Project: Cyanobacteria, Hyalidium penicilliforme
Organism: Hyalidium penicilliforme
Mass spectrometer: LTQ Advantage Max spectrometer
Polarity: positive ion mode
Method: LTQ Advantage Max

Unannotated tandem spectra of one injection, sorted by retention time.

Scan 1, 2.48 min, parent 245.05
| m/z | rel. int. |
|---|---|
| 221.67 | 100 |
| 85.92 | 58 |
| 239.35 | 27 |
| 198.96 | 8 |
| 227.00 | 6 |
| 216.71 | 6 |
| 131.91 | 5 |
| 214.57 | 5 |
| 184.69 | 4 |
| 230.33 | 4 |
| 218.28 | 2 |

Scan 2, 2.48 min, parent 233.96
| m/z | rel. int. |
|---|---|
| 224.79 | 100 |
| 219.17 | 93 |
| 218.25 | 70 |
| 104.84 | 62 |
| 231.52 | 43 |
| 216.01 | 37 |
| 225.94 | 36 |
| 217.52 | 35 |
| 177.97 | 34 |
| 202.17 | 34 |
| 228.30 | 29 |
| 119.48 | 28 |
| 200.84 | 25 |
| 210.65 | 25 |
| 174.00 | 25 |
| 162.82 | 23 |
| 147.01 | 23 |
| 191.84 | 20 |
| 142.77 | 19 |
| 208.67 | 17 |
| 223.72 | 17 |
| 94.78 | 17 |

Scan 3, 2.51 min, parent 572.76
| m/z | rel. int. |
|---|---|
| 426.76 | 100 |
| 554.42 | 65 |
| 526.27 | 52 |
| 566.56 | 49 |
| 490.33 | 47 |
| 424.14 | 46 |
| 457.11 | 45 |
| 536.06 | 44 |
| 429.83 | 42 |
| 550.09 | 40 |
| 523.55 | 39 |
| 440.16 | 35 |
| 468.31 | 34 |
| 406.85 | 32 |
| 529.25 | 30 |
| 562.74 | 28 |
| 464.08 | 28 |
| 555.80 | 27 |
| 460.03 | 27 |
| 476.04 | 26 |
| 450.72 | 26 |
| 563.43 | 23 |

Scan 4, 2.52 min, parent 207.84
| m/z | rel. int. |
|---|---|
| 147.98 | 100 |
| 202.77 | 86 |
| 184.88 | 18 |
| 202.05 | 8 |
| 198.12 | 7 |
| 189.94 | 6 |
| 195.60 | 6 |
| 197.34 | 6 |
| 190.97 | 5 |
| 166.33 | 4 |
| 200.22 | 4 |
| 176.02 | 3 |
| 152.08 | 3 |
| 115.95 | 3 |
| 127.52 | 3 |
| 172.50 | 3 |
| 182.04 | 3 |
| 204.56 | 3 |
| 206.12 | 3 |
| 130.91 | 2 |
| 149.37 | 2 |
| 134.01 | 2 |

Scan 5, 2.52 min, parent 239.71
| m/z | rel. int. |
|---|---|
| 239.54 | 100 |
| 229.87 | 71 |
| 234.27 | 64 |
| 225.82 | 37 |
| 222.04 | 26 |
| 229.27 | 23 |
| 216.46 | 21 |
| 224.27 | 17 |
| 208.24 | 14 |
| 198.34 | 12 |
| 186.05 | 11 |
| 211.05 | 11 |
| 231.29 | 10 |
| 200.95 | 10 |
| 228.34 | 8 |
| 173.74 | 8 |
| 193.96 | 7 |
| 237.43 | 7 |
| 92.74 | 7 |
| 127.95 | 6 |
| 166.72 | 6 |
| 236.48 | 5 |

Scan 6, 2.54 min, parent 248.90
| m/z | rel. int. |
|---|---|
| 225.65 | 100 |
| 243.46 | 25 |
| 188.86 | 22 |
| 218.92 | 11 |
| 248.52 | 9 |
| 230.95 | 9 |
| 234.43 | 8 |
| 190.71 | 6 |
| 242.57 | 6 |
| 176.74 | 6 |
| 172.71 | 5 |
| 202.84 | 4 |
| 220.88 | 4 |
| 142.99 | 4 |
| 238.51 | 3 |
| 146.85 | 3 |
| 240.25 | 3 |
| 226.66 | 3 |
| 235.32 | 3 |
| 160.56 | 3 |
| 239.47 | 3 |

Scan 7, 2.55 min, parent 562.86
| m/z | rel. int. |
|---|---|
| 526.78 | 100 |
| 365.08 | 83 |
| 406.87 | 45 |
| 544.21 | 39 |
| 526.05 | 24 |
| 545.23 | 22 |
| 466.85 | 15 |
| 481.57 | 15 |
| 541.68 | 14 |
| 553.39 | 12 |
| 346.85 | 12 |
| 462.26 | 10 |
| 469.92 | 8 |
| 439.10 | 8 |
| 522.68 | 8 |
| 395.23 | 8 |
| 517.57 | 8 |
| 498.31 | 8 |
| 480.84 | 7 |
| 310.37 | 7 |
| 456.97 | 7 |
| 490.58 | 6 |

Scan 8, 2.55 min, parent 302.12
| m/z | rel. int. |
|---|---|
| 226.85 | 100 |
| 170.84 | 61 |
| 244.22 | 41 |
| 278.54 | 33 |
| 184.92 | 19 |
| 283.94 | 18 |
| 212.88 | 17 |
| 288.05 | 16 |
| 290.33 | 14 |
| 301.82 | 13 |
| 296.27 | 10 |
| 243.61 | 10 |
| 292.88 | 10 |
| 223.83 | 10 |
| 298.88 | 9 |
| 223.10 | 7 |
| 157.99 | 7 |
| 285.02 | 6 |
| 280.66 | 5 |
| 225.58 | 5 |
| 135.98 | 5 |
| 142.95 | 5 |

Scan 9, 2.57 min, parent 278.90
| m/z | rel. int. |
|---|---|
| 204.79 | 100 |
| 255.56 | 84 |
| 119.88 | 60 |
| 218.68 | 44 |
| 272.86 | 43 |
| 269.77 | 42 |
| 260.98 | 41 |
| 85.84 | 41 |
| 165.97 | 40 |
| 250.51 | 32 |
| 263.88 | 29 |
| 266.98 | 25 |
| 246.87 | 21 |
| 265.47 | 15 |
| 273.75 | 15 |
| 260.33 | 14 |
| 220.71 | 13 |
| 232.86 | 12 |
| 222.06 | 12 |
| 257.22 | 11 |
| 243.90 | 10 |
| 132.09 | 10 |

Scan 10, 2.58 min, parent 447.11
| m/z | rel. int. |
|---|---|
| 429.08 | 100 |
| 438.35 | 49 |
| 428.20 | 43 |
| 437.48 | 41 |
| 441.55 | 31 |
| 425.05 | 27 |
| 357.12 | 25 |
| 415.26 | 25 |
| 440.63 | 23 |
| 313.39 | 21 |
| 410.87 | 21 |
| 446.81 | 20 |
| 383.63 | 19 |
| 404.64 | 19 |
| 436.19 | 18 |
| 358.33 | 17 |
| 299.81 | 16 |
| 418.10 | 15 |
| 392.18 | 13 |
| 233.95 | 13 |
| 334.26 | 13 |
| 389.23 | 12 |

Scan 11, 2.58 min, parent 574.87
| m/z | rel. int. |
|---|---|
| 556.21 | 100 |
| 553.20 | 44 |
| 557.22 | 40 |
| 520.75 | 39 |
| 574.79 | 35 |
| 501.12 | 32 |
| 528.89 | 32 |
| 512.23 | 31 |
| 427.05 | 28 |
| 509.99 | 25 |
| 356.38 | 20 |
| 471.39 | 20 |
| 510.72 | 20 |
| 527.75 | 19 |
| 381.11 | 19 |
| 459.16 | 18 |
| 452.68 | 17 |
| 428.15 | 17 |
| 570.09 | 16 |
| 489.04 | 16 |
| 544.47 | 16 |
| 515.29 | 15 |

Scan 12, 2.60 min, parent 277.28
| m/z | rel. int. |
|---|---|
| 253.73 | 100 |
| 268.75 | 76 |
| 267.87 | 63 |
| 245.62 | 59 |
| 258.86 | 57 |
| 271.62 | 53 |
| 255.48 | 45 |
| 248.20 | 35 |
| 261.51 | 29 |
| 230.95 | 24 |
| 218.76 | 24 |
| 262.61 | 23 |
| 254.58 | 21 |
| 240.85 | 21 |
| 119.93 | 19 |
| 233.99 | 19 |
| 235.02 | 16 |
| 270.85 | 15 |
| 274.11 | 12 |
| 244.62 | 12 |
| 216.62 | 12 |
| 250.70 | 11 |

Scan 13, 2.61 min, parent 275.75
| m/z | rel. int. |
|---|---|
| 252.65 | 100 |
| 246.79 | 91 |
| 270.53 | 71 |
| 257.91 | 69 |
| 256.85 | 61 |
| 214.79 | 51 |
| 115.95 | 44 |
| 239.89 | 42 |
| 230.04 | 35 |
| 247.93 | 34 |
| 253.70 | 30 |
| 269.67 | 30 |
| 229.01 | 30 |
| 267.64 | 29 |
| 215.73 | 25 |
| 259.31 | 24 |
| 262.12 | 23 |
| 254.54 | 21 |
| 265.19 | 20 |
| 272.54 | 20 |
| 261.31 | 19 |
| 234.57 | 18 |

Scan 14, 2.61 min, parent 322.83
| m/z | rel. int. |
|---|---|
| 299.58 | 100 |
| 294.50 | 54 |
| 277.00 | 15 |
| 316.88 | 7 |
| 317.68 | 6 |
| 310.82 | 6 |
| 313.52 | 5 |
| 304.56 | 4 |
| 322.77 | 4 |
| 300.47 | 3 |
| 258.90 | 3 |
| 160.94 | 2 |

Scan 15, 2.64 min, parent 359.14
| m/z | rel. int. |
|---|---|
| 341.03 | 100 |
| 269.92 | 79 |
| 336.33 | 52 |
| 227.90 | 48 |
| 312.83 | 36 |
| 242.07 | 33 |
| 213.05 | 33 |
| 335.51 | 32 |
| 347.79 | 32 |
| 358.88 | 31 |
| 344.15 | 30 |
| 349.88 | 29 |
| 227.00 | 24 |
| 189.00 | 22 |
| 330.98 | 22 |
| 337.56 | 20 |
| 246.19 | 19 |
| 346.83 | 18 |
| 258.56 | 18 |
| 316.01 | 17 |
| 338.42 | 16 |
| 297.63 | 15 |

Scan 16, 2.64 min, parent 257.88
| m/z | rel. int. |
|---|---|
| 234.67 | 100 |
| 233.76 | 23 |
| 243.34 | 10 |
| 213.78 | 8 |
| 239.76 | 8 |
| 235.63 | 6 |
| 248.54 | 6 |
| 252.18 | 6 |
| 257.48 | 6 |
| 244.19 | 4 |
| 229.90 | 4 |
| 254.87 | 4 |
| 254.21 | 4 |
| 231.49 | 3 |
| 199.84 | 3 |
| 245.62 | 3 |
| 247.47 | 3 |
| 242.11 | 3 |
| 172.82 | 2 |
| 226.18 | 2 |
| 212.16 | 2 |
| 187.73 | 2 |

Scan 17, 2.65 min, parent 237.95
| m/z | rel. int. |
|---|---|
| 232.61 | 100 |
| 214.80 | 56 |
| 231.69 | 28 |
| 237.82 | 18 |
| 219.98 | 17 |
| 212.55 | 15 |
| 214.20 | 15 |
| 210.27 | 13 |
| 209.59 | 12 |
| 216.38 | 12 |
| 194.19 | 12 |
| 196.89 | 10 |
| 178.24 | 9 |
| 219.32 | 9 |
| 202.37 | 9 |
| 208.50 | 8 |
| 192.92 | 8 |
| 224.58 | 7 |
| 207.53 | 6 |
| 235.28 | 5 |
| 177.02 | 5 |
| 121.80 | 5 |

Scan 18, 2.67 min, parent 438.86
| m/z | rel. int. |
|---|---|
| 410.67 | 100 |
| 393.12 | 19 |
| 409.91 | 14 |
| 420.13 | 13 |
| 429.27 | 13 |
| 438.63 | 7 |
| 430.75 | 6 |
| 374.46 | 6 |
| 372.80 | 5 |
| 407.54 | 5 |
| 430.04 | 5 |
| 409.09 | 5 |
| 433.43 | 4 |
| 364.59 | 4 |
| 385.81 | 4 |
| 421.05 | 4 |
| 365.43 | 4 |
| 403.20 | 4 |
| 395.32 | 3 |
| 344.47 | 3 |
| 422.13 | 3 |
| 402.28 | 2 |

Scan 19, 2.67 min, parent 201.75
| m/z | rel. int. |
|---|---|
| 183.91 | 100 |
| 189.59 | 96 |
| 142.01 | 79 |
| 158.11 | 65 |
| 157.01 | 65 |
| 198.42 | 62 |
| 185.27 | 55 |
| 181.12 | 47 |
| 156.17 | 46 |
| 175.61 | 41 |
| 201.79 | 38 |
| 194.75 | 37 |
| 141.03 | 34 |
| 174.97 | 34 |
| 113.80 | 33 |
| 179.41 | 31 |
| 114.77 | 29 |
| 169.77 | 27 |
| 181.85 | 25 |
| 177.85 | 25 |
| 59.97 | 23 |
| 173.24 | 21 |

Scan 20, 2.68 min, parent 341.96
| m/z | rel. int. |
|---|---|
| 318.88 | 100 |
| 224.53 | 29 |
| 318.07 | 28 |
| 323.40 | 25 |
| 336.50 | 24 |
| 333.56 | 19 |
| 226.95 | 18 |
| 324.19 | 18 |
| 320.42 | 15 |
| 330.05 | 14 |
| 335.81 | 13 |
| 332.66 | 12 |
| 334.96 | 11 |
| 206.99 | 10 |
| 310.18 | 10 |
| 331.41 | 9 |
| 321.58 | 6 |
| 326.84 | 5 |
| 311.29 | 5 |
| 295.70 | 5 |
| 327.77 | 5 |
| 305.69 | 4 |

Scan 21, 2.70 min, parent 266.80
| m/z | rel. int. |
|---|---|
| 243.55 | 100 |
| 257.38 | 26 |
| 238.64 | 24 |
| 208.70 | 23 |
| 249.06 | 21 |
| 261.71 | 20 |
| 246.86 | 14 |
| 251.59 | 13 |
| 248.11 | 13 |
| 244.93 | 12 |
| 254.42 | 12 |
| 220.21 | 11 |
| 119.81 | 10 |
| 220.94 | 10 |
| 262.92 | 10 |
| 266.48 | 9 |
| 259.52 | 9 |
| 171.67 | 9 |
| 181.11 | 9 |
| 256.23 | 8 |
| 157.11 | 8 |
| 258.31 | 7 |

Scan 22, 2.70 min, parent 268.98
| m/z | rel. int. |
|---|---|
| 245.64 | 100 |
| 260.36 | 54 |
| 254.81 | 39 |
| 250.65 | 35 |
| 263.37 | 32 |
| 240.91 | 29 |
| 210.70 | 23 |
| 258.60 | 21 |
| 251.29 | 21 |
| 226.29 | 20 |
| 259.50 | 19 |
| 233.15 | 17 |
| 208.65 | 16 |
| 211.46 | 15 |
| 256.31 | 13 |
| 262.58 | 11 |
| 257.59 | 11 |
| 205.32 | 10 |
| 231.81 | 10 |
| 128.93 | 8 |
| 242.83 | 7 |
| 226.95 | 7 |

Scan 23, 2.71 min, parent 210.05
| m/z | rel. int. |
|---|---|
| 204.71 | 100 |
| 186.78 | 75 |
| 197.89 | 34 |
| 191.56 | 33 |
| 204.03 | 25 |
| 209.94 | 20 |
| 192.68 | 18 |
| 168.68 | 18 |
| 178.11 | 17 |
| 173.85 | 12 |
| 164.40 | 11 |
| 196.07 | 10 |
| 201.57 | 10 |
| 180.24 | 8 |
| 207.02 | 8 |
| 147.68 | 7 |
| 117.82 | 7 |
| 179.05 | 7 |
| 206.07 | 6 |
| 147.05 | 6 |
| 149.89 | 6 |
| 200.27 | 5 |

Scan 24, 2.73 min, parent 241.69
| m/z | rel. int. |
|---|---|
| 227.30 | 100 |
| 219.69 | 92 |
| 229.74 | 90 |
| 195.99 | 77 |
| 231.65 | 67 |
| 241.58 | 56 |
| 190.95 | 53 |
| 191.92 | 52 |
| 179.15 | 50 |
| 226.29 | 49 |
| 222.93 | 47 |
| 127.97 | 46 |
| 199.66 | 41 |
| 83.98 | 34 |
| 232.53 | 34 |
| 225.22 | 33 |
| 198.77 | 31 |
| 195.14 | 28 |
| 217.88 | 25 |
| 173.92 | 23 |
| 230.70 | 22 |
| 238.61 | 21 |

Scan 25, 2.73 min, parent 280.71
| m/z | rel. int. |
|---|---|
| 257.73 | 100 |
| 262.29 | 96 |
| 265.46 | 75 |
| 263.02 | 61 |
| 275.61 | 44 |
| 271.48 | 43 |
| 235.03 | 35 |
| 272.19 | 35 |
| 165.92 | 35 |
| 119.98 | 34 |
| 237.07 | 28 |
| 257.01 | 28 |
| 245.01 | 27 |
| 274.78 | 26 |
| 238.09 | 26 |
| 278.22 | 25 |
| 252.39 | 25 |
| 157.01 | 24 |
| 151.89 | 24 |
| 253.19 | 23 |
| 220.95 | 23 |
| 167.06 | 23 |

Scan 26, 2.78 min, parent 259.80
| m/z | rel. int. |
|---|---|
| 236.64 | 100 |
| 242.11 | 97 |
| 146.96 | 79 |
| 200.06 | 73 |
| 243.01 | 67 |
| 254.64 | 61 |
| 230.41 | 48 |
| 111.88 | 44 |
| 256.79 | 40 |
| 218.15 | 35 |
| 129.04 | 35 |
| 248.09 | 35 |
| 235.55 | 33 |
| 239.89 | 33 |
| 218.76 | 32 |
| 202.76 | 31 |
| 231.84 | 31 |
| 83.91 | 30 |
| 256.15 | 26 |
| 259.73 | 24 |
| 249.94 | 24 |
| 257.40 | 24 |

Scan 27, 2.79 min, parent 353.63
| m/z | rel. int. |
|---|---|
| 329.83 | 100 |
| 330.72 | 52 |
| 292.55 | 38 |
| 273.03 | 37 |
| 344.66 | 35 |
| 335.07 | 34 |
| 341.37 | 34 |
| 337.29 | 20 |
| 264.18 | 18 |
| 346.92 | 16 |
| 293.55 | 16 |
| 238.82 | 16 |
| 331.50 | 15 |
| 325.99 | 15 |
| 332.85 | 14 |
| 336.26 | 13 |
| 291.43 | 13 |
| 317.26 | 13 |
| 353.76 | 12 |
| 297.06 | 12 |
| 345.41 | 12 |
| 174.85 | 11 |

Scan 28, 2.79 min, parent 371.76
| m/z | rel. int. |
|---|---|
| 349.07 | 100 |
| 362.60 | 68 |
| 353.32 | 59 |
| 361.97 | 52 |
| 259.04 | 50 |
| 366.01 | 35 |
| 344.54 | 32 |
| 304.79 | 32 |
| 310.86 | 32 |
| 239.94 | 31 |
| 312.79 | 31 |
| 356.95 | 30 |
| 354.11 | 27 |
| 294.64 | 26 |
| 317.13 | 26 |
| 314.63 | 24 |
| 358.89 | 23 |
| 210.17 | 21 |
| 302.07 | 20 |
| 310.23 | 20 |
| 342.87 | 19 |
| 300.15 | 18 |

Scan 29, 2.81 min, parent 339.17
| m/z | rel. int. |
|---|---|
| 315.79 | 100 |
| 333.14 | 41 |
| 315.03 | 14 |
| 329.84 | 9 |
| 338.78 | 8 |
| 293.03 | 8 |
| 320.84 | 8 |
| 311.00 | 8 |
| 326.83 | 8 |
| 310.10 | 7 |
| 331.90 | 6 |
| 221.71 | 6 |
| 302.93 | 5 |
| 330.71 | 5 |
| 272.14 | 4 |
| 308.53 | 4 |
| 258.05 | 4 |
| 316.84 | 3 |
| 281.44 | 3 |
| 336.11 | 3 |
| 263.89 | 2 |
| 260.48 | 2 |

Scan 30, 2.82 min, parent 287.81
| m/z | rel. int. |
|---|---|
| 282.20 | 100 |
| 156.97 | 90 |
| 264.77 | 86 |
| 269.21 | 82 |
| 269.99 | 70 |
| 278.22 | 54 |
| 267.24 | 43 |
| 287.49 | 39 |
| 255.98 | 37 |
| 132.03 | 36 |
| 265.97 | 32 |
| 272.51 | 31 |
| 198.89 | 30 |
| 175.13 | 29 |
| 188.94 | 29 |
| 171.00 | 26 |
| 279.20 | 26 |
| 259.79 | 25 |
| 227.02 | 24 |
| 127.92 | 24 |
| 275.46 | 23 |
| 273.49 | 23 |
